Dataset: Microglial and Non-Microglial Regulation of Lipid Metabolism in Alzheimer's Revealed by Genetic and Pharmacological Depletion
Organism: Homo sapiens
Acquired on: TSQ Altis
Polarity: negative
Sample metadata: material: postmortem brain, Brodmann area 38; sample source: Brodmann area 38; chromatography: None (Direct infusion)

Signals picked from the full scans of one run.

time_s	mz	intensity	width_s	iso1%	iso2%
10	925.8	5.4e4	10	-	-
10	827.1	5.0e4	9	-	-
10	953.4	4.7e4	6	85	-
10	879.3	4.3e4	6	-	-
10	899.3	4.2e4	13	-	-
10	922.8	4.0e4	4	-	-
10	968.4	3.8e4	6	-	-
10	957.6	3.7e4	10	-	-
10	912.1	3.4e4	5	-	-
10	668.7	7.3e4	17	-	-
10	662.6	6.8e4	12	-	-
10	636.9	6.6e4	20	-	-
10	612.4	6.6e4	7	-	-
10	978.4	5.7e4	7	-	-
10	998.7	5.6e4	10	-	-
10	640.5	5.5e4	5	-	-
10	889.8	5.1e4	10	-	-
10	915.1	4.9e4	8	-	-
10	901.4	4.8e4	18	-	-
10	605.0	4.1e4	6	-	-
10	996.0	4.1e4	14	-	-
10	975.1	3.8e4	5	-	-
11	816.7	8.4e4	11	-	-
11	671.3	6.7e4	37	-	-
11	715.7	6.6e4	10	-	-
11	988.4	6.6e4	12	-	-
11	784.3	6.6e4	12	-	-
11	754.0	6.3e4	6	-	-
11	616.6	6.3e4	9	-	-
11	897.4	5.4e4	19	-	-
11	965.6	5.3e4	10	94	-
11	955.3	5.1e4	6	84	-
11	947.0	4.3e4	7	-	-
11	959.7	3.6e4	9	-	-
12	676.7	8.1e4	11	-	-
12	932.6	7.7e4	6	-	-
12	692.9	7.2e4	9	-	-
12	733.9	6.3e4	14	-	-
12	698.1	6.0e4	10	-	-
12	902.1	5.9e4	16	-	-
12	762.2	5.6e4	5	-	-
12	931.3	5.4e4	17	-	-
12	959.5	5.2e4	24	-	-
12	988.9	5.0e4	11	-	-
12	990.3	4.7e4	11	-	-
12	963.2	4.4e4	14	-	-
12	897.0	3.8e4	9	-	-
12	972.3	3.5e4	5	-	-
13	757.7	9.7e4	11	-	-
13	846.0	9.2e4	7	-	-
13	725.7	9.0e4	6	-	-
13	669.7	8.2e4	11	-	-
13	638.8	7.6e4	9	-	-
13	866.9	7.0e4	8	-	-
13	657.8	6.6e4	12	-	-
13	721.7	6.3e4	9	-	-
13	986.7	6.1e4	17	-	-
13	771.8	6.1e4	8	-	-
13	928.1	5.6e4	12	-	-
13	943.6	5.5e4	10	-	-
13	961.9	5.4e4	5	-	-
13	637.9	5.4e4	18	-	-
13	617.6	4.9e4	8	-	-
13	929.7	4.9e4	15	-	-
13	938.6	4.7e4	3	-	-
13	934.3	4.5e4	3	-	-
13	895.0	4.3e4	11	-	-
13	899.8	4.2e4	9	-	-
14	649.1	1.1e5	7	-	-
14	609.8	9.1e4	5	-	-
14	652.9	8.1e4	7	-	-
14	706.9	7.3e4	14	-	-
14	906.7	7.0e4	25	-	-
14	713.7	6.8e4	11	-	-
14	626.3	6.7e4	22	-	-
14	802.1	6.7e4	12	-	-
14	914.6	6.5e4	21	-	-
14	613.5	6.4e4	9	-	-
14	893.1	5.8e4	7	-	-
14	676.0	5.7e4	6	-	-
14	973.3	5.6e4	13	-	-
14	936.8	5.2e4	8	-	-
14	993.7	4.8e4	14	-	-
14	966.1	4.4e4	6	-	-
14	952.1	4.2e4	8	-	-
14	987.1	4.0e4	6	-	-
14	739.1	1.6e5	6	-	-
14	665.4	1.4e5	22	-	-
14	629.6	1.4e5	8	-	-
14	704.3	1.2e5	9	60	-
14	659.3	1.0e5	14	-	-
14	646.2	8.7e4	16	-	-
14	614.0	8.2e4	14	-	-
14	622.1	7.6e4	6	-	-
14	815.3	7.4e4	12	-	-
14	640.1	7.4e4	13	-	-
14	918.8	7.1e4	6	-	-
14	654.4	6.9e4	13	-	-
14	879.8	6.9e4	15	-	-
14	904.8	6.2e4	5	-	-
14	705.7	5.7e4	10	-	-
14	949.8	5.2e4	10	80	-
14	981.8	5.1e4	6	90	-
14	829.2	4.9e4	4	-	-
14	931.7	4.1e4	11	-	-
15	835.6	5.9e5	47	-	-
15	786.5	1.3e5	15	-	-
15	621.1	8.8e4	26	-	-
15	756.5	8.8e4	14	-	-
15	803.0	8.4e4	8	-	-
15	890.6	7.6e4	14	-	-
15	671.0	7.4e4	16	-	-
15	829.6	7.2e4	17	-	-
15	616.2	7.0e4	7	-	-
15	645.1	7.0e4	16	-	-
15	912.5	5.9e4	12	-	-
15	867.8	5.2e4	5	-	-
15	914.0	5.1e4	7	-	-
15	828.0	5.0e4	10	-	-
16	747.6	3.0e5	47	-	-
16	850.6	1.5e5	15	67	-
16	728.8	1.4e5	8	-	-
16	760.9	1.1e5	6	-	-
16	682.5	1.1e5	6	-	-
16	743.3	9.3e4	5	-	-
16	635.0	9.2e4	35	-	-
16	623.9	7.8e4	24	-	-
16	637.3	7.0e4	24	-	-
16	813.1	6.3e4	7	-	-
16	995.0	4.8e4	25	-	-
16	980.7	4.5e4	4	-	-
16	999.5	4.0e4	10	-	-
17	678.4	3.4e5	47	51	-
17	724.5	1.7e5	12	-	-
17	720.1	9.0e4	8	-	-
17	656.9	8.6e4	7	-	-
17	741.5	8.5e4	28	-	-
17	666.7	7.9e4	13	-	-
17	720.8	7.7e4	6	-	-
17	606.4	7.5e4	6	-	-
17	696.9	7.3e4	10	-	-
17	674.1	7.3e4	18	-	-
17	611.0	6.8e4	13	-	-
17	927.5	6.5e4	10	-	-
17	609.3	6.5e4	8	-	-
17	932.2	6.0e4	11	-	-
17	900.7	5.5e4	14	-	-
17	947.6	4.8e4	25	-	-
17	910.9	4.6e4	9	-	-
18	832.6	1.5e5	47	-	-
18	666.4	1.1e5	22	-	-
18	761.5	1.0e5	17	-	-
18	614.6	1.0e5	8	-	-
18	628.2	9.5e4	15	-	-
18	871.6	6.9e4	10	-	-
18	907.9	5.5e4	14	-	-
18	972.7	4.4e4	22	-	-
18	764.5	3.8e5	47	-	-
18	688.5	2.1e5	47	-	-
18	883.6	1.5e5	30	-	-
18	731.4	8.9e4	31	-	-
18	755.4	8.9e4	10	-	-
18	672.8	8.3e4	18	-	-
18	910.6	6.7e4	13	-	-
18	669.3	5.2e4	14	-	-
19	789.6	1.8e5	8	-	-
19	740.5	1.5e5	44	-	-
19	703.5	8.9e4	42	-	-
19	891.7	7.7e4	16	-	-
19	786.1	6.9e4	5	-	-
19	758.2	6.6e4	8	-	-
19	877.0	6.2e4	13	-	-
19	915.2	5.3e4	6	-	-
19	897.8	5.1e4	18	-	-
19	955.1	4.6e4	6	81	-
19	982.1	4.2e4	4	-	-
19	997.5	3.7e4	14	-	-
19	924.9	3.1e4	7	-	-
20	673.3	1.0e5	10	-	-
20	647.1	9.7e4	20	-	-
20	712.5	8.2e4	10	-	-
20	618.4	6.3e4	17	-	-
20	641.9	5.7e4	25	-	-
20	948.9	5.6e4	15	-	-
20	919.1	4.6e4	6	-	-
20	998.5	4.0e4	14	-	-
20	987.6	4.0e4	14	-	-
20	941.0	3.9e4	22	-	-
21	630.6	9.6e4	19	-	-
21	643.3	6.6e4	3	-	-
21	927.8	5.4e4	5	-	-
21	940.5	5.0e4	13	-	-
21	946.6	4.6e4	22	-	-
22	820.2	1.1e5	10	-	-
22	735.5	9.2e4	35	-	-
22	676.4	8.8e4	12	-	-
22	755.6	8.4e4	14	-	-
22	606.8	7.8e4	21	-	-
22	855.5	7.0e4	12	-	-
22	677.2	6.9e4	13	-	-
